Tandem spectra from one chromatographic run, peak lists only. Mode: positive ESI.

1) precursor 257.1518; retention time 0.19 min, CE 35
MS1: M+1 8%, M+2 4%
MAJOR (>50%) | 212.094

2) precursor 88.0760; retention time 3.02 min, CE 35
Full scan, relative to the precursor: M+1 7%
MAJOR (>50%) | 72.081
MODERATE (10-50%) | 61.203, 63.811

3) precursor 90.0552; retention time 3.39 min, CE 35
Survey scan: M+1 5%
MAJOR (>50%) | 72.081
MODERATE (10-50%) | 62.151, 90.055

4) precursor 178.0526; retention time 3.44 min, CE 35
MAJOR (>50%) | 56.965, 61.281, 65.184, 74.960, 80.581, 163.086

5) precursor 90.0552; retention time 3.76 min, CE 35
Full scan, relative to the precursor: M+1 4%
MAJOR (>50%) | 72.081
MODERATE (10-50%) | 54.002, 90.055

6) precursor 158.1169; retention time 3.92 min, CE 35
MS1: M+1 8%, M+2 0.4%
MAJOR (>50%) | 158.117
MINOR (<10%) | 112.076

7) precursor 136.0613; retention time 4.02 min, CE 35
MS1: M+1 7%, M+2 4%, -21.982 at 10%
MAJOR (>50%) | 136.061
MINOR (<10%) | 119.035

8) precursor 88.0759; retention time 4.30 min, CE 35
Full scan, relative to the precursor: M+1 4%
MAJOR (>50%) | 72.081
MINOR (<10%) | 56.206, 85.079, 85.765

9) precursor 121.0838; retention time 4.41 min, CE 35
MAJOR (>50%) | 100.025, 118.035
MODERATE (10-50%) | 71.251, 73.687, 91.284, 94.473, 109.104

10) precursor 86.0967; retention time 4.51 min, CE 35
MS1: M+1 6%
MAJOR (>50%) | 86.097
MODERATE (10-50%) | 69.070
MINOR (<10%) | 57.034

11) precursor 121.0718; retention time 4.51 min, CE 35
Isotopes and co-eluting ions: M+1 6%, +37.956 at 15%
MAJOR (>50%) | 61.040

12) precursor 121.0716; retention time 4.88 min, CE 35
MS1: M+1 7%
MAJOR (>50%) | 61.040

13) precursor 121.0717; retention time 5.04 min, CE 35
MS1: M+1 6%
MAJOR (>50%) | 100.024, 118.035
MODERATE (10-50%) | 82.015
MINOR (<10%) | 60.993

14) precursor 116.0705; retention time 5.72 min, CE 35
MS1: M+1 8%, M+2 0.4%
MAJOR (>50%) | 70.066
MODERATE (10-50%) | 116.071

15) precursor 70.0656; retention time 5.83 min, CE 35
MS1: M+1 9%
MAJOR (>50%) | 70.066
MINOR (<10%) | 68.050

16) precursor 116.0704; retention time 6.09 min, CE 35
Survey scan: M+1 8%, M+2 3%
MAJOR (>50%) | 70.066
MODERATE (10-50%) | 116.070

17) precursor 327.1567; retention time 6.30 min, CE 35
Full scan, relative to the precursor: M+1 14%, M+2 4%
MAJOR (>50%) | 212.094

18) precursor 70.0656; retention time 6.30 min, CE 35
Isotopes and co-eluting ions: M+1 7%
MAJOR (>50%) | 70.066
MINOR (<10%) | 68.050

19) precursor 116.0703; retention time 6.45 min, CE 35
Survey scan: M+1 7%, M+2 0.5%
MAJOR (>50%) | 70.066
MODERATE (10-50%) | 116.071

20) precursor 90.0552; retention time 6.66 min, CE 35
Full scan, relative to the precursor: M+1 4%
MAJOR (>50%) | 72.081, 90.055
MINOR (<10%) | 88.028

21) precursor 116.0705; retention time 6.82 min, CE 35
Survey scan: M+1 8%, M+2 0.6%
MAJOR (>50%) | 70.066
MODERATE (10-50%) | 116.070

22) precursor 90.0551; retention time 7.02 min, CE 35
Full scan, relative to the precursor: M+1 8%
MAJOR (>50%) | 90.055
MODERATE (10-50%) | 72.081
MINOR (<10%) | 52.797, 53.128, 53.325, 54.370, 67.614, 83.150

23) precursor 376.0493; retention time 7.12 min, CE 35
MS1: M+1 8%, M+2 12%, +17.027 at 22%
MAJOR (>50%) | 126.022

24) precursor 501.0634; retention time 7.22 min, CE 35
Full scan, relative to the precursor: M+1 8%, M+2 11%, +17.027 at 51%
MAJOR (>50%) | 126.022
MINOR (<10%) | 251.036

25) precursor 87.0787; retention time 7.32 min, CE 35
MAJOR (>50%) | 70.029, 78.621, 80.147
MODERATE (10-50%) | 52.984

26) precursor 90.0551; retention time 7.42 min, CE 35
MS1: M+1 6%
MAJOR (>50%) | 90.055
MINOR (<10%) | 51.369, 62.095, 72.081

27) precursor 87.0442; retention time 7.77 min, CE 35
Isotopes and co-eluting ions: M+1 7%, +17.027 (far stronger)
MAJOR (>50%) | 87.044
MODERATE (10-50%) | 70.037
MINOR (<10%) | 69.034, 69.053

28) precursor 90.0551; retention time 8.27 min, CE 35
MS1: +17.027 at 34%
MAJOR (>50%) | 72.081
MODERATE (10-50%) | 90.055

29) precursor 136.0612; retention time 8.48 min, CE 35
MAJOR (>50%) | 136.061
MODERATE (10-50%) | 74.024, 76.031
MINOR (<10%) | 89.043, 90.046, 91.055, 97.865, 121.044

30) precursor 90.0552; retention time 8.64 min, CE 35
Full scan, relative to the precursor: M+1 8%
MAJOR (>50%) | 72.081
MODERATE (10-50%) | 68.046, 90.055

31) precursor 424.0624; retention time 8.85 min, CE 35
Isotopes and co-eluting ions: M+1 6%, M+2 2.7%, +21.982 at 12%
MAJOR (>50%) | 142.026

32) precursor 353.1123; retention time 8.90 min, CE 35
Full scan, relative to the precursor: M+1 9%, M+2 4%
MAJOR (>50%) | 212.094

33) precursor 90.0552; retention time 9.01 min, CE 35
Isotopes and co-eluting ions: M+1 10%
MAJOR (>50%) | 72.081
MODERATE (10-50%) | 53.245, 74.165, 90.055

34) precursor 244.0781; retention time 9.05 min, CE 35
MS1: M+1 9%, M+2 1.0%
MAJOR (>50%) | 203.052

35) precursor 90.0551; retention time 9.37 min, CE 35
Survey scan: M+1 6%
MAJOR (>50%) | 72.081
MODERATE (10-50%) | 70.066, 73.066, 90.056

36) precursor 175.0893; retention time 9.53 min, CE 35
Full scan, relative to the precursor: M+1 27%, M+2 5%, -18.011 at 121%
MAJOR (>50%) | 88.040, 113.071, 130.032, 158.027, 158.081, 159.076
MODERATE (10-50%) | 89.039, 112.076, 116.034, 131.035, 134.045

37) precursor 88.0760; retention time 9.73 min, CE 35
MAJOR (>50%) | 72.081
MODERATE (10-50%) | 51.676, 59.025, 60.009

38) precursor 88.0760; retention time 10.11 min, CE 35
MAJOR (>50%) | 72.081
MODERATE (10-50%) | 56.471, 56.759, 57.456, 69.573, 70.066, 73.084, 85.132
MINOR (<10%) | 57.483

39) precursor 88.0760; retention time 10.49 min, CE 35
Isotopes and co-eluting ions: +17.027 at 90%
MAJOR (>50%) | 72.081
MODERATE (10-50%) | 53.652, 55.314, 67.507, 85.791

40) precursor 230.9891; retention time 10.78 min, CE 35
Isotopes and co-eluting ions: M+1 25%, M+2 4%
MAJOR (>50%) | 141.000, 158.027
MODERATE (10-50%) | 98.963, 188.824

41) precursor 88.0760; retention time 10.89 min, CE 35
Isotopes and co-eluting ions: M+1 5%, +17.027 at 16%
MAJOR (>50%) | 72.081
MODERATE (10-50%) | 51.389, 52.485, 61.886, 66.401, 70.259

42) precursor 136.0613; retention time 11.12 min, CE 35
MAJOR (>50%) | 136.061
MODERATE (10-50%) | 119.081
MINOR (<10%) | 73.076

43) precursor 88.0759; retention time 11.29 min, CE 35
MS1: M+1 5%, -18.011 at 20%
MAJOR (>50%) | 72.081
MODERATE (10-50%) | 50.566, 51.040, 51.203, 54.535, 61.611, 67.121, 73.085, 86.489

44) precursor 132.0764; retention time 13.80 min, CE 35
MAJOR (>50%) | 86.097, 90.055, 132.077
MODERATE (10-50%) | 86.060

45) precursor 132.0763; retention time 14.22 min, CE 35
MAJOR (>50%) | 86.097, 90.055, 132.077
MODERATE (10-50%) | 86.061, 115.076

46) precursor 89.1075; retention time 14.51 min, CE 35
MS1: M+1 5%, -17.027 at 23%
MAJOR (>50%) | 72.081

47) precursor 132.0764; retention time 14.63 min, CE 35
MAJOR (>50%) | 86.097, 90.056, 132.077
MODERATE (10-50%) | 70.069, 82.085, 85.057, 105.899

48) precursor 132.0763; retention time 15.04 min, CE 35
MAJOR (>50%) | 86.097, 90.055, 132.077

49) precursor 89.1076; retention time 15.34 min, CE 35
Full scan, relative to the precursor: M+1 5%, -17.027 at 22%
MAJOR (>50%) | 72.081

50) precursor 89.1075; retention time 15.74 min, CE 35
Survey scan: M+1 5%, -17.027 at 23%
MAJOR (>50%) | 72.081

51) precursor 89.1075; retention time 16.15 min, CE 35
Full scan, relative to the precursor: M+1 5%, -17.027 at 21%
MAJOR (>50%) | 72.081

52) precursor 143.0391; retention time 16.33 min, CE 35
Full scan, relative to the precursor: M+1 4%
MAJOR (>50%) | 120.023
MODERATE (10-50%) | 97.008
MINOR (<10%) | 102.013, 143.039

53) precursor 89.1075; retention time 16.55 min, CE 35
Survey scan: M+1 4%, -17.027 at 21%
MAJOR (>50%) | 72.081

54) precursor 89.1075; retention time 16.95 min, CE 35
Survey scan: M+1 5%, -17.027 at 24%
MAJOR (>50%) | 72.081

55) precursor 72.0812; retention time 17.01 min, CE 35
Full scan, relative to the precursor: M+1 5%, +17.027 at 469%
MAJOR (>50%) | 72.081

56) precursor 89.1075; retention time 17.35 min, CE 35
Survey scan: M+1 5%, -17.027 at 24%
MAJOR (>50%) | 72.081

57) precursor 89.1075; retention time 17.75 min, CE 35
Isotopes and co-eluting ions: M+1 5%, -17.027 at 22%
MAJOR (>50%) | 72.081

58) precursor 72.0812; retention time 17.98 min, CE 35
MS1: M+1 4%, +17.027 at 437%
MAJOR (>50%) | 72.081
MINOR (<10%) | 55.060

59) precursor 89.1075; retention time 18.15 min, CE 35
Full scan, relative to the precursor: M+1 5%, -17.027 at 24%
MAJOR (>50%) | 72.081

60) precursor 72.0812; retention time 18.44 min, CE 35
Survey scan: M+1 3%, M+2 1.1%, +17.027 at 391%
MAJOR (>50%) | 72.081
MINOR (<10%) | 72.045

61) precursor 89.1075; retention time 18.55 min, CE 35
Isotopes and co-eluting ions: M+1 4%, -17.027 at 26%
MAJOR (>50%) | 72.081

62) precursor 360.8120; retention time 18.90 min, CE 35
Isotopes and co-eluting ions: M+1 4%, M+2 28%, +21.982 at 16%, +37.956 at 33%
MAJOR (>50%) | 176.875
MODERATE (10-50%) | 160.901

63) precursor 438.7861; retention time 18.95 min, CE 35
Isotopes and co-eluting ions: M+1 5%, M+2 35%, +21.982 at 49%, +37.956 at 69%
MAJOR (>50%) | 176.875

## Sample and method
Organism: Mus musculus
Acquired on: Thermo Q Exactive Orbitrap
Study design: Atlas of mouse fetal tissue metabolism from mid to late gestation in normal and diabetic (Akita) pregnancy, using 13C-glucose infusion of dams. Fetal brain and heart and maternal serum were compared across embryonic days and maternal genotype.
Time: embryonic day 15
Material: fetal brain
Health: diabetic pregnancy (hyperglycemic)
Genotype: Akita diabetic dam
Treatment: 13C-glucose infusion of dam for 3 hours
Study: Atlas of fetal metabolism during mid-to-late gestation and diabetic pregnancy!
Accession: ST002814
